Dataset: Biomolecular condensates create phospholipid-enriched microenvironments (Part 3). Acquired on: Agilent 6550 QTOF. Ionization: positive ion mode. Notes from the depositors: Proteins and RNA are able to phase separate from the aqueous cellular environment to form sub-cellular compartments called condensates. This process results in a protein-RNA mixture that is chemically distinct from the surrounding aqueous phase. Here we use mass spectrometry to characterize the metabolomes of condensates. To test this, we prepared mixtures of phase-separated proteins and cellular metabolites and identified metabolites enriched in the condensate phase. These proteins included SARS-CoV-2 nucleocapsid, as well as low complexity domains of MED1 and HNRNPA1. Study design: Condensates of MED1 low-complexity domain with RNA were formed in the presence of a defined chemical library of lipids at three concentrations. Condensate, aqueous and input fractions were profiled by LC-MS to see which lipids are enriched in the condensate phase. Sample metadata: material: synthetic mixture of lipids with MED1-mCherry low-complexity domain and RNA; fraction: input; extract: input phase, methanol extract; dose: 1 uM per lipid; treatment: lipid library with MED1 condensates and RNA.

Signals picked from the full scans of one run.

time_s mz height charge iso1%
1721 259.198 1.7e4 - -
1721 256.192 1.5e4 - -
1721 215.164 8.8e3 - -
1722 236.098 2.2e4 - -
1722 199.170 2.0e4 - -
1722 143.082 1.4e4 - -
1722 283.268 1.2e4 - -
1722 211.206 1.1e4 - -
1722 143.107 1.1e4 - -
1722 233.155 1.0e4 - -
1722 339.223 1.0e4 - -
1723 239.129 2.4e4 - -
1723 449.291 9.7e3 - -
1724 261.186 9.0e3 - -
1726 247.206 1.4e4 - -
1726 228.233 1.1e4 - -
1728 189.089 3.1e4 - -
1728 247.095 1.5e4 - -
1728 233.116 1.2e4 - -
1731 238.219 4.1e4 - -
1731 269.169 3.8e4 1 29
1731 296.211 3.1e4 - -
1731 189.083 3.1e4 - -
1731 383.249 2.7e4 - -
1731 205.154 2.1e4 - -
1731 210.187 2.0e4 - -
1731 335.228 1.9e4 - -
1731 420.328 1.8e4 - -
1731 211.093 1.6e4 - -
1731 345.065 1.6e4 - -
1731 173.084 1.4e4 - -
1731 247.220 1.3e4 - -
1731 275.232 1.3e4 - -
1731 195.169 1.2e4 - -
1731 211.200 1.2e4 - -
1731 181.153 1.2e4 - -
1731 177.122 1.1e4 - -
1731 102.086 1.1e4 - -
1732 141.086 3.7e4 - -
1732 107.044 3.2e4 - -
1732 163.034 3.2e4 - -
1732 285.165 2.4e4 - -
1732 138.086 2.3e4 - -
1732 369.234 2.3e4 - -
1732 338.228 2.2e4 - -
1732 205.081 2.2e4 - -
1732 306.125 2.2e4 - -
1732 197.076 1.9e4 - -
1732 171.097 1.8e4 - -
1732 195.132 1.7e4 - -
1732 153.086 1.7e4 - -
1732 179.101 1.4e4 - -
1732 123.039 1.4e4 - -
1732 256.185 1.3e4 - -
1732 340.209 1.3e4 - -
1732 273.215 1.1e4 - -
1732 253.210 1.1e4 - -
1732 229.083 1.0e4 - -
1733 149.054 3.9e4 - -
1733 279.187 3.8e4 - -
1733 219.167 3.2e4 - -
1733 351.223 2.7e4 - -
1733 137.055 2.5e4 - -
1733 322.232 2.3e4 - -
1733 323.180 2.2e4 - -
1733 191.100 2.2e4 - -
1733 331.096 2.2e4 - -
1733 187.066 2.1e4 - -
1733 183.096 2.0e4 - -
1733 299.157 2.0e4 - -
1733 333.162 1.8e4 - -
1733 207.168 1.7e4 - -
1733 247.124 1.6e4 - -
1733 259.192 1.5e4 - -
1733 214.085 1.5e4 - -
1733 287.231 1.5e4 - -
1733 185.148 1.3e4 - -
1733 253.172 1.3e4 - -
1733 181.117 1.3e4 - -
1733 201.107 1.3e4 - -
1733 242.171 1.3e4 - -
1733 109.059 1.0e4 - -
1733 177.051 1.0e4 - -
1734 263.232 4.1e4 - -
1734 316.078 3.8e4 - -
1734 224.123 3.0e4 - -
1734 291.260 2.4e4 - -
1734 163.070 2.2e4 - -
1734 95.081 2.1e4 - -
1734 255.153 2.1e4 - -
1734 236.091 2.1e4 - -
1734 356.239 2.1e4 - -
1734 310.119 1.9e4 - -
1734 267.189 1.8e4 - -
1734 171.133 1.8e4 - -
1734 193.117 1.7e4 - -
1734 179.065 1.6e4 - -
1734 261.236 1.5e4 - -
1734 258.172 1.5e4 - -
1734 213.107 1.5e4 - -
1734 289.243 1.4e4 - -
1734 167.101 1.3e4 - -
1734 247.200 1.3e4 - -
1734 261.216 1.3e4 - -
1734 201.082 1.2e4 - -
1734 314.091 1.2e4 - -
